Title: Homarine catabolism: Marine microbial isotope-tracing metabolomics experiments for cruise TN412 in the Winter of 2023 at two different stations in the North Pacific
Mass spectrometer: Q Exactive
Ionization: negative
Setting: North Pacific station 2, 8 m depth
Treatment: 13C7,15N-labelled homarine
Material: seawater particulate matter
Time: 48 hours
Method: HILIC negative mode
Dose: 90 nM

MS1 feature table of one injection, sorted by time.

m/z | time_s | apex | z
192.077 | 1281 | 5.0e4 | -
132.039 | 1281 | 4.3e4 | -
237.089 | 1281 | 4.3e4 | -
92.026 | 1281 | 4.3e4 | -
144.019 | 1281 | 4.3e4 | -
180.041 | 1282 | 4.6e4 | -
137.940 | 1283 | 2.1e5 | -
80.916 | 1283 | 5.3e4 | -
103.029 | 1283 | 4.6e4 | -
189.041 | 1283 | 4.3e4 | -
112.003 | 1284 | 5.2e4 | -
157.011 | 1284 | 5.0e4 | -
222.930 | 1284 | 4.9e4 | -
122.054 | 1284 | 4.4e4 | -
109.003 | 1284 | 4.2e4 | -
246.100 | 1284 | 4.2e4 | -
108.032 | 1284 | 4.0e4 | -
194.057 | 1284 | 3.9e4 | -
78.918 | 1284 | 4.6e4 | -
148.070 | 1284 | 4.4e4 | -
110.035 | 1286 | 3.4e5 | -
61.009 | 1286 | 5.5e4 | -
215.094 | 1286 | 4.4e4 | -
146.024 | 1286 | 3.9e4 | -
214.081 | 1287 | 1.2e5 | -
188.954 | 1287 | 6.2e4 | -
245.914 | 1288 | 5.1e4 | -
119.043 | 1288 | 3.9e4 | -
121.028 | 1289 | 7.5e4 | -
61.027 | 1289 | 7.0e4 | -
222.930 | 1291 | 4.1e4 | -
61.017 | 1292 | 3.1e5 | -
64.005 | 1293 | 5.1e4 | -
186.933 | 1295 | 6.1e4 | -
173.977 | 1296 | 5.2e4 | -
151.070 | 1297 | 5.4e4 | -
83.032 | 1297 | 4.9e4 | -
121.059 | 1298 | 6.7e4 | -
153.030 | 1298 | 5.7e4 | -
176.065 | 1298 | 5.4e4 | -
